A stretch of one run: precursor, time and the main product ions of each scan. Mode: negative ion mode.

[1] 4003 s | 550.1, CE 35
[534.3,16];[524.0,3];[516.4,42];[515.7,22];[514.3,22];[508.1,16];[498.2,7];[485.4,10];[474.3,9];[456.3,100];[454.2,12];[439.8,6];[419.9,5];[252.9,5];[221.9,100];[221.2,8];[219.9,5];[203.8,10]

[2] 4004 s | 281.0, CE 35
[281.2,12];[265.1,62];[263.2,100];[250.9,8];[237.0,49];[235.1,14];[212.1,7];[196.9,5];[193.0,15];[165.0,5];[131.1,8];[118.9,5]

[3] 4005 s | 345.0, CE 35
[327.2,8];[281.0,100]

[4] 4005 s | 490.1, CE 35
[454.2,100];[452.2,3];[443.6,4]

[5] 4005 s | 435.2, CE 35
[426.1,26];[419.2,42];[417.4,54];[416.6,42];[400.1,50];[399.4,17];[398.3,21];[397.7,45];[389.1,100];[388.0,17];[371.3,21];[338.8,27];[334.2,19];[321.2,23];[305.1,23];[289.2,23];[248.1,23];[241.2,16]

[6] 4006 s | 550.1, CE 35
[547.5,4];[537.2,4];[534.6,43];[533.4,3];[520.4,4];[516.1,40];[514.3,13];[506.1,26];[483.8,4];[477.3,3];[456.3,94];[454.3,3];[434.1,6];[425.5,5];[317.4,3];[221.9,100];[219.9,4];[203.9,29]

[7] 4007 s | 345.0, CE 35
[327.4,8];[281.1,100]

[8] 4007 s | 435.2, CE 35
[426.9,15];[417.8,9];[416.8,60];[406.8,9];[405.3,13];[399.4,19];[398.2,10];[395.6,9];[391.1,13];[389.1,100];[371.2,83];[366.9,12];[353.5,23];[335.3,58];[317.1,10];[292.1,12];[197.1,9];[143.0,11]

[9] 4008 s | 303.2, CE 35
[287.3,4];[285.2,100]

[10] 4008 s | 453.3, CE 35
[435.5,4];[409.1,7];[407.3,100];[338.9,4]

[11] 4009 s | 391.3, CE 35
[374.3,5];[373.3,24];[364.6,3];[355.4,6];[347.4,6];[345.2,100];[337.1,4];[327.1,17];[305.2,4];[304.0,6];[271.4,4];[261.1,3];[255.5,4]

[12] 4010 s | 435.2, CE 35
[433.1,11];[419.3,11];[418.1,40];[417.0,100];[415.0,19];[399.5,43];[398.1,20];[391.2,88];[389.3,69];[388.6,66];[387.4,22];[374.0,16];[371.2,92];[363.1,13];[361.0,15];[353.5,73];[339.4,32];[289.1,24]

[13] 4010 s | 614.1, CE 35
[605.7,14];[597.1,24];[595.8,47];[595.0,16];[592.0,50];[591.1,23];[576.5,26];[570.1,16];[569.3,11];[568.4,100];[567.0,21];[556.8,21];[545.8,45];[525.8,18];[524.6,30];[499.4,16];[471.3,87];[409.3,38]

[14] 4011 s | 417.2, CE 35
[414.9,6];[412.3,4];[400.2,5];[399.4,11];[398.7,18];[394.6,6];[389.5,7];[373.6,5];[372.9,18];[371.2,100];[369.6,11];[353.2,70];[345.6,8];[337.2,8];[335.2,10];[331.0,4];[282.2,3]

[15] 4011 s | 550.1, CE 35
[541.9,10];[532.2,11];[514.2,60];[506.7,6];[503.8,15];[502.1,8];[496.4,4];[492.8,5];[487.8,8];[477.8,10];[473.2,4];[459.6,9];[454.2,100];[435.7,9];[409.4,3];[251.3,3];[219.8,72];[201.9,14]

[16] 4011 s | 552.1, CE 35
[533.9,7];[516.3,27];[514.2,13];[507.9,5];[505.8,8];[494.7,17];[490.4,4];[478.7,4];[461.7,4];[456.2,100];[454.2,11];[407.1,3];[221.9,63];[219.9,4];[203.9,12];[203.0,6];[167.0,3]

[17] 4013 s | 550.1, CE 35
[534.2,4];[533.0,4];[514.2,49];[505.8,5];[504.0,11];[454.3,100];[219.8,58];[201.7,8]

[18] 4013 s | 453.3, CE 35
[435.2,5];[407.4,100];[200.8,3]

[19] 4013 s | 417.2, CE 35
[411.6,7];[399.4,40];[389.7,7];[388.8,4];[381.0,6];[380.0,5];[375.4,3];[373.1,6];[371.1,100];[355.4,4];[353.3,99];[349.5,6];[335.2,5];[327.4,7];[301.4,3];[285.3,7];[223.2,4];[217.3,14]

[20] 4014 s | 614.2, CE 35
[611.2,82];[597.2,25];[596.4,100];[593.7,88];[578.1,70];[569.5,44];[568.2,34];[567.6,29];[563.7,31];[542.7,35];[518.1,36];[469.4,99];[460.2,23];[283.6,19];[283.0,71];[264.1,52];[201.9,24]

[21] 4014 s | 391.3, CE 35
[374.1,11];[373.0,24];[371.0,3];[355.2,8];[347.1,3];[345.2,100];[339.3,7];[331.3,5];[329.2,6];[327.2,29];[289.0,5];[271.1,3];[249.4,3]

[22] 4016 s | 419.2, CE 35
[419.1,6];[410.1,6];[401.3,23];[397.1,5];[389.1,12];[384.2,11];[376.2,5];[374.9,26];[373.2,100];[365.3,5];[355.3,54];[354.6,5];[345.3,6];[343.4,6];[323.2,6];[294.0,7];[269.1,9];[188.9,6]

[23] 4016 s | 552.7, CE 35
[535.6,25];[516.3,53];[515.6,12];[514.3,34];[509.1,31];[508.2,18];[506.3,14];[499.2,13];[490.7,12];[457.3,25];[456.3,100];[444.2,12];[424.2,10];[406.9,11];[223.1,16];[221.9,76];[219.9,13];[204.0,32]

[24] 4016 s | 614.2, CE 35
[606.0,92];[599.6,21];[596.9,73];[596.1,36];[595.0,48];[593.7,78];[588.8,34];[585.7,100];[578.4,91];[569.1,91];[568.1,59];[560.9,46];[546.4,48];[535.5,69];[525.9,43];[517.3,21];[481.4,35];[443.1,19]

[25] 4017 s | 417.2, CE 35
[408.7,5];[407.6,6];[401.3,7];[400.3,5];[399.3,41];[389.0,9];[382.2,17];[381.2,12];[379.3,7];[374.3,5];[373.2,15];[371.2,100];[353.4,91];[337.5,5];[335.4,14];[317.0,7];[289.0,12];[260.8,5]

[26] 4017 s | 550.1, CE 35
[549.9,8];[533.0,6];[532.0,8];[514.3,18];[506.3,25];[504.3,16];[502.8,5];[454.2,100];[384.3,3];[222.0,3];[220.0,79];[201.9,25]

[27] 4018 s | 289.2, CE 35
[271.2,100]

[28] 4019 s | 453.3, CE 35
[444.0,6];[435.1,16];[410.0,3];[409.3,7];[407.4,100];[391.3,4]

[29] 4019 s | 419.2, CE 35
[413.3,4];[411.1,3];[401.4,12];[400.7,15];[384.2,6];[383.3,7];[375.3,6];[373.2,100];[372.1,7];[357.2,4];[355.2,31];[351.3,4];[337.4,10];[322.0,3];[297.0,4]

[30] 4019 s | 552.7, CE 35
[553.0,14];[517.2,4];[516.2,7];[514.3,29];[508.2,4];[506.3,14];[498.0,5];[457.4,18];[456.2,100];[454.9,4];[454.2,7];[405.2,8];[398.8,7];[381.0,6];[221.7,57];[221.0,8];[220.0,4];[203.9,11]

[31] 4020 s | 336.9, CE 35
[322.2,16];[321.5,12];[319.3,100];[318.7,55];[295.3,17];[293.5,30];[292.9,72];[292.0,12];[290.9,54];[269.1,35];[262.7,13];[250.0,15];[231.3,13];[217.4,11];[193.2,12];[191.0,50];[190.0,15];[141.0,14]

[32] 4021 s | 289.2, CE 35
[271.3,100]

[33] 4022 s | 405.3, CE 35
[391.5,4];[389.4,100];[371.3,5];[363.0,4];[361.3,80];[343.4,30];[329.4,8];[312.1,9];[311.0,51];[293.1,9];[275.0,6]

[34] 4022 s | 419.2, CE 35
[401.2,11];[384.0,9];[376.4,5];[375.7,9];[373.2,100];[361.1,6];[355.2,52];[345.8,4];[337.2,11];[334.5,4]

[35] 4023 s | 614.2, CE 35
[609.7,15];[605.1,100];[597.2,16];[596.4,18];[594.6,24];[585.3,8];[584.7,24];[578.0,16];[570.4,58];[568.1,87];[551.8,14];[547.0,18];[542.8,9];[499.5,10];[467.6,27];[456.4,16];[430.4,51];[242.0,23]

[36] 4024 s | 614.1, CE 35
[597.4,49];[596.5,69];[590.7,19];[586.1,41];[578.1,56];[574.6,34];[568.7,51];[567.5,100];[547.1,13];[525.2,18];[500.0,30];[489.7,13];[486.0,12];[472.3,26];[432.1,47];[428.8,27];[362.2,57];[300.2,24]

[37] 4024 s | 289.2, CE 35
[271.2,100]

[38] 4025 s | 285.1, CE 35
[269.2,29];[268.1,12];[267.1,100];[265.3,7];[257.3,5];[249.1,9];[241.2,57];[239.2,6];[225.1,5];[223.1,4];[197.2,7];[185.1,4]

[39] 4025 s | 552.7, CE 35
[535.6,10];[531.2,4];[525.9,6];[517.2,15];[516.3,18];[514.2,34];[508.9,7];[507.2,10];[506.3,10];[484.3,4];[473.5,6];[457.2,11];[456.3,100];[454.3,17];[275.1,5];[221.9,84];[219.8,5];[203.8,17]

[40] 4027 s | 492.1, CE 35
[474.2,4];[456.2,100];[455.2,24];[454.2,58];[447.8,3];[446.5,9];[445.4,15]

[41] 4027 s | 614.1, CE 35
[596.1,84];[595.1,24];[593.5,41];[577.8,100];[569.9,78];[567.9,69];[556.5,27];[545.9,10];[541.4,49];[538.0,8];[530.1,8];[502.4,51];[499.8,12];[443.3,24];[238.0,26];[223.8,9]

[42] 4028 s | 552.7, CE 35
[534.7,10];[517.3,11];[516.1,28];[514.3,33];[509.3,6];[507.1,16];[495.6,13];[484.9,11];[469.4,5];[457.2,10];[456.4,100];[455.8,20];[397.1,6];[374.2,7];[249.2,5];[221.8,69];[220.0,5];[203.9,37]

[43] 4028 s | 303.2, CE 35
[285.2,100]

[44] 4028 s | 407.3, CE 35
[389.2,92];[383.5,5];[370.6,10];[363.4,4];[361.2,81];[345.2,6];[343.4,49];[342.8,4];[335.4,5];[312.0,24];[310.9,100];[294.2,3];[293.1,16]

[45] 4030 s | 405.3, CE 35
[387.3,8];[359.4,100];[341.4,24]

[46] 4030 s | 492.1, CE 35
[474.2,4];[456.2,100];[455.3,36];[454.3,48];[446.4,7];[445.3,17]

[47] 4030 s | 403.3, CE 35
[401.3,6];[386.4,7];[385.2,19];[384.5,4];[375.5,6];[367.1,5];[359.0,5];[358.1,4];[357.2,100];[339.4,43];[261.2,5];[171.0,3]

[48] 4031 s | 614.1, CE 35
[605.8,11];[599.8,15];[596.8,100];[595.6,34];[593.6,8];[586.4,60];[577.9,22];[569.7,83];[568.2,27];[566.5,8];[560.0,41];[528.3,9];[524.2,9];[517.6,26];[484.1,17];[465.4,16];[456.5,23];[434.5,14]

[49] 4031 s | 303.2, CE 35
[285.3,100]

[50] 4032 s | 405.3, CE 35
[387.4,9];[361.0,3];[359.2,100];[341.4,23]

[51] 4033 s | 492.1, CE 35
[456.4,100];[455.4,42];[454.2,44];[446.5,9];[445.4,18]

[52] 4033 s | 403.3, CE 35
[387.7,5];[385.1,27];[367.2,7];[359.1,3];[358.0,7];[357.3,100];[339.3,63];[331.6,4];[307.2,4];[275.5,6];[233.3,5];[215.2,4]

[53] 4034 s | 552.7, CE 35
[535.1,11];[528.4,4];[516.9,4];[516.3,10];[515.5,5];[514.4,7];[507.0,11];[506.2,10];[489.2,4];[478.7,6];[464.0,5];[457.2,12];[456.2,100];[222.0,50];[221.3,11];[219.9,6];[205.0,3];[203.9,16]

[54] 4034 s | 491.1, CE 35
[473.4,3];[456.2,3];[455.3,51];[454.2,100];[446.8,4];[445.5,19];[444.9,9]

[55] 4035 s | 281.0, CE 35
[280.9,17];[265.1,100];[263.0,98];[261.2,13];[253.2,11];[241.0,9];[239.0,19];[237.1,82];[234.8,61];[219.2,13];[212.8,10];[204.1,7];[195.1,6];[192.6,8];[176.0,5];[153.0,5];[113.1,5];[96.9,13]

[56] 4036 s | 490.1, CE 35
[454.2,100]

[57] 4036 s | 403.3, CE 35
[399.1,7];[387.3,7];[385.2,21];[376.2,4];[374.7,4];[367.4,9];[365.3,4];[359.1,6];[357.2,100];[339.2,38];[307.1,9];[303.3,5];[289.2,3];[275.2,12];[261.1,4];[241.4,8];[211.3,5];[203.3,5]

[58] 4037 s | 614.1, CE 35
[614.2,30];[596.3,100];[594.8,34];[585.7,9];[578.0,7];[577.2,33];[570.9,16];[569.0,15];[568.0,22];[567.3,11];[548.3,26];[538.9,34];[528.4,28];[520.2,11];[519.3,18];[518.1,9];[428.2,7];[345.8,24]

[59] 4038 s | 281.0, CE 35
[281.1,11];[266.0,7];[265.1,84];[263.2,100];[262.6,17];[261.1,10];[237.1,22];[235.1,14];[224.0,7];[219.3,11];[212.9,5];[208.7,8];[190.3,5];[187.4,3];[182.9,3];[181.2,5];[164.7,6];[96.9,12]

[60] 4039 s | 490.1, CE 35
[472.1,3];[454.3,100];[443.5,3]

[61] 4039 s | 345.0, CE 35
[329.2,5];[327.2,49];[326.2,5];[309.4,8];[300.7,6];[283.4,6];[281.0,100]

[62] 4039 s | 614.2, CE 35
[597.1,43];[596.3,100];[595.7,47];[594.0,10];[588.6,17];[585.3,7];[577.7,22];[568.2,46];[542.8,51];[542.0,16];[529.0,27];[524.6,17];[517.3,20];[501.8,24];[457.1,16];[314.3,9]

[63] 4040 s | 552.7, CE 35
[552.9,3];[534.5,16];[517.2,4];[516.1,24];[515.4,5];[514.3,10];[508.5,5];[506.0,7];[462.6,4];[457.3,20];[456.2,100];[221.9,71];[219.9,11];[204.0,14];[201.9,5];[167.0,5]

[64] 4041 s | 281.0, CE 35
[265.1,94];[263.8,6];[263.0,100];[244.9,7];[241.1,12];[239.4,4];[237.2,55];[235.0,8];[197.1,3];[125.0,5];[112.0,6]

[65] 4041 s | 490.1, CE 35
[454.2,100]

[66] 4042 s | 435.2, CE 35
[419.1,10];[417.8,14];[417.0,65];[400.0,21];[399.1,37];[397.9,20];[391.1,15];[389.1,100];[378.6,11];[371.3,23];[353.2,17];[339.3,53];[335.3,17];[323.4,14];[321.4,16];[311.1,19];[296.1,15];[269.5,9]

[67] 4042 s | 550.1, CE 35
[535.4,4];[516.3,20];[514.3,15];[508.1,5];[507.3,17];[506.1,6];[467.7,4];[462.1,4];[456.3,100];[454.2,7];[364.9,4];[221.8,77];[219.9,14];[203.9,12]

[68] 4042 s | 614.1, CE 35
[613.9,11];[610.2,39];[604.6,31];[596.2,100];[589.3,19];[586.2,52];[568.0,73];[524.3,23];[517.4,9];[516.3,9];[499.3,14];[466.3,14];[399.2,14];[395.4,37];[283.3,30];[262.1,26];[225.3,10];[183.1,22]

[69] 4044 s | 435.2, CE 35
[417.5,71];[416.8,51];[400.3,32];[399.2,30];[395.7,42];[392.3,33];[390.9,41];[371.2,77];[355.1,51];[353.4,100];[339.1,41];[335.3,87];[333.5,35];[321.2,74];[317.3,42];[290.0,48];[285.1,67];[249.0,41]

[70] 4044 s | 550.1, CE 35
[534.9,7];[534.0,14];[532.0,5];[524.9,5];[516.1,26];[514.3,24];[506.5,4];[505.7,16];[483.9,8];[463.8,11];[456.4,100];[454.5,11];[446.4,6];[226.1,3];[221.9,57];[220.0,16];[203.9,8]

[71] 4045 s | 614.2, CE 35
[599.0,16];[595.5,100];[593.0,16];[579.0,21];[570.2,49];[569.5,45];[568.6,29];[550.9,59];[549.6,21];[546.6,87];[542.5,49];[529.7,16];[517.8,66];[511.6,16];[504.9,28];[444.2,23];[381.4,18];[360.5,18]

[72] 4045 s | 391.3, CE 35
[373.8,4];[373.0,18];[355.7,8];[347.3,25];[345.3,100];[327.3,12];[299.5,5];[277.1,7];[275.4,5];[260.8,3];[158.2,4];[155.0,5];[121.4,3]

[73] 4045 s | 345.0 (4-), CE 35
[327.3,45];[309.2,7];[301.0,9];[283.3,7];[281.1,100]

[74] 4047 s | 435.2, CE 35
[419.0,17];[417.8,87];[416.9,62];[407.5,17];[404.2,16];[400.1,18];[399.3,29];[389.1,100];[388.3,16];[371.2,64];[355.2,23];[353.1,21];[343.4,15];[341.4,14];[339.5,14];[335.2,26];[312.1,13];[289.1,13]

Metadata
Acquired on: LTQ-FT (Thermo Fisher Scientific)
Sample: a blank or control run
Project: LC-MS analysis of parsley
